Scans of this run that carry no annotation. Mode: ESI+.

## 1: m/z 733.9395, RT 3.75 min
89.055 / 233
133.087 / 999
135.099 / 269
177.112 / 485
221.128 / 287
254.150 / 311
529.330 / 281
723.429 / 461
725.917 / 323
726.930 / 239
730.416 / 317
731.457 / 640
731.961 / 383
733.940 / 819

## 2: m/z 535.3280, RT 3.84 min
80.054 / 245
87.042 / 156
89.060 / 591
102.069 / 280
124.080 / 220
133.084 / 999
134.090 / 134
146.093 / 321
155.098 / 633
168.108 / 142
177.112 / 932
199.126 / 343
219.119 / 140
221.137 / 372

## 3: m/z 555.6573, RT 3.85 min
89.059 / 999
102.067 / 185
124.079 / 182
131.072 / 141
133.085 / 825
166.089 / 124
177.110 / 135
186.121 / 141
188.101 / 276
215.127 / 919
216.129 / 210
236.138 / 124
259.161 / 177
276.158 / 141

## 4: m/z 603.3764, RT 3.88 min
89.058 / 176
133.086 / 117
215.124 / 999
216.129 / 81
217.131 / 76
259.151 / 351
301.156 / 75
303.180 / 137
340.179 / 111
348.210 / 70
567.342 / 86
585.347 / 339
586.352 / 125
603.377 / 364

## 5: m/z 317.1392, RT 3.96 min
87.079 / 76
142.045 / 85
143.082 / 74
222.098 / 122
223.114 / 76
236.107 / 120
243.041 / 97
243.301 / 95
245.058 / 99
258.068 / 231
286.101 / 159
287.123 / 81
315.176 / 111
317.140 / 999

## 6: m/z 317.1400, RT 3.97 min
201.043 / 91
215.143 / 63
236.077 / 71
251.031 / 71
251.133 / 65
256.051 / 60
258.068 / 317
260.909 / 60
286.091 / 140
296.907 / 71
300.218 / 60
315.132 / 69
315.167 / 63
317.142 / 999

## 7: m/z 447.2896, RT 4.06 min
122.841 / 43
128.068 / 59
193.047 / 57
200.077 / 36
215.128 / 52
391.169 / 46
414.653 / 37
427.243 / 70
428.316 / 580
429.123 / 46
429.318 / 126
430.328 / 113
431.327 / 50
447.293 / 999

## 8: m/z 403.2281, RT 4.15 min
136.064 / 74
156.202 / 96
159.115 / 86
165.061 / 71
166.006 / 74
193.049 / 79
213.134 / 84
226.154 / 86
230.157 / 71
287.947 / 117
347.242 / 76
384.314 / 84
385.114 / 84
403.227 / 999

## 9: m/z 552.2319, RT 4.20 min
136.075 / 134
243.146 / 213
266.079 / 148
273.150 / 134
314.820 / 137
323.124 / 192
412.183 / 137
413.237 / 258
431.248 / 275
493.198 / 206
511.204 / 402
529.211 / 999
530.218 / 161
535.284 / 134

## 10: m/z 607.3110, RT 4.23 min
133.094 / 201
148.075 / 177
166.085 / 558
271.142 / 213
291.173 / 353
299.139 / 432
300.144 / 250
301.152 / 192
452.223 / 360
480.210 / 999
481.215 / 295
587.283 / 634
605.301 / 268
607.316 / 619

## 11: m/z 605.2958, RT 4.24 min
166.086 / 276
180.097 / 129
291.168 / 158
299.133 / 743
301.156 / 225
390.178 / 135
452.213 / 290
462.207 / 248
463.204 / 127
480.214 / 999
481.223 / 346
482.220 / 177
587.296 / 436
588.285 / 236

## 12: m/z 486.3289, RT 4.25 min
103.073 / 81
111.078 / 61
117.998 / 57
143.106 / 999
145.118 / 59
153.090 / 72
191.070 / 83
272.199 / 72
284.091 / 65
291.172 / 59
394.299 / 78
433.187 / 218
469.299 / 350
486.333 / 233

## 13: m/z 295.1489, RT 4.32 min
94.072 / 89
95.087 / 117
117.058 / 86
148.049 / 83
153.124 / 86
161.055 / 83
162.999 / 95
183.020 / 101
200.090 / 114
204.071 / 117
209.071 / 105
233.113 / 83
235.131 / 117
295.153 / 999

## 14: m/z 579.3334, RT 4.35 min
80.054 / 106
134.075 / 92
199.143 / 101
334.142 / 112
371.174 / 115
390.027 / 84
416.809 / 95
466.069 / 101
473.919 / 90
474.022 / 90
485.781 / 95
513.000 / 92
540.175 / 90
579.335 / 999

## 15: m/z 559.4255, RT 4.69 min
161.134 / 163
175.132 / 145
182.077 / 149
231.173 / 163
233.175 / 527
234.173 / 201
291.210 / 210
340.209 / 131
470.039 / 257
515.106 / 145
540.368 / 154
541.396 / 999
542.398 / 327
559.421 / 327

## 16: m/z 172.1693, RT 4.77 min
84.959 / 46
89.077 / 73
102.091 / 51
108.915 / 51
130.059 / 122
139.069 / 71
172.168 / 999

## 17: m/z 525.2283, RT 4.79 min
97.067 / 116
145.103 / 116
158.075 / 109
166.087 / 96
185.129 / 119
192.018 / 100
203.137 / 122
243.148 / 100
295.169 / 129
369.956 / 100
381.241 / 100
465.205 / 151
523.284 / 148
525.235 / 999

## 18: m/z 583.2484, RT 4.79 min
89.054 / 191
111.084 / 216
124.083 / 210
177.110 / 191
181.101 / 203
226.149 / 191
241.176 / 598
265.115 / 197
297.119 / 999
299.136 / 388
327.197 / 191
362.155 / 247
450.201 / 203
543.092 / 191

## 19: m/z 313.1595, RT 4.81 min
86.096 / 73
109.100 / 73
128.069 / 67
151.110 / 174
177.090 / 73
209.184 / 86
213.984 / 136
221.090 / 95
237.115 / 159
256.161 / 86
263.969 / 95
281.076 / 82
311.230 / 149
313.163 / 999

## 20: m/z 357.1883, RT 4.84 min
138.943 / 66
149.028 / 84
213.128 / 63
223.204 / 76
229.197 / 60
242.103 / 74
267.156 / 60
270.864 / 60
284.053 / 105
294.913 / 71
311.028 / 100
329.888 / 66
355.246 / 118
357.190 / 999

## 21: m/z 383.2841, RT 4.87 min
171.137 / 999
172.141 / 86
365.252 / 100
366.259 / 31

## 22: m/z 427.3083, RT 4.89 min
171.137 / 999
172.140 / 124
409.279 / 155
410.283 / 40

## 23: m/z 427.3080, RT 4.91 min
133.087 / 45
171.137 / 999
172.137 / 76
409.282 / 200
410.277 / 33

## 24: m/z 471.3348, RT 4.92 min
89.060 / 41
133.085 / 34
171.137 / 999
172.140 / 119
453.305 / 180
454.311 / 41
471.337 / 36

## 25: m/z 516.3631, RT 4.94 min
89.059 / 40
171.137 / 999
172.141 / 95
497.333 / 156
498.337 / 36
514.360 / 207

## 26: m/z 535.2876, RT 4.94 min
127.116 / 32
152.058 / 39
171.136 / 63
179.145 / 37
189.108 / 35
193.131 / 32
195.012 / 31
221.140 / 43
311.232 / 41
347.154 / 32
532.323 / 60
533.296 / 461
533.406 / 32
535.288 / 999

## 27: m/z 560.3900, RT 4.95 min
89.059 / 33
133.085 / 63
171.137 / 999
172.141 / 116
541.358 / 175
542.360 / 56
558.384 / 395

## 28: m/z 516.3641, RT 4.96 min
89.060 / 61
133.085 / 71
171.137 / 999
172.140 / 101
497.330 / 237
498.332 / 44
514.358 / 240

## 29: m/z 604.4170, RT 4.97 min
89.060 / 56
133.086 / 56
171.137 / 999
172.140 / 112
585.383 / 158
586.390 / 56
602.411 / 530

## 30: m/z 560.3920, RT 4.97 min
89.060 / 38
133.085 / 68
171.137 / 999
172.141 / 86
177.112 / 41
541.358 / 189
542.362 / 52
558.384 / 382

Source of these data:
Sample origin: Homo sapiens
MS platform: maXis
Study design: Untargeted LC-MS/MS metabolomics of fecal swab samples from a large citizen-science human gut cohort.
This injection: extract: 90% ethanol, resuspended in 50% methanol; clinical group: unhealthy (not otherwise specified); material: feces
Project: AmericanGut3K dataset
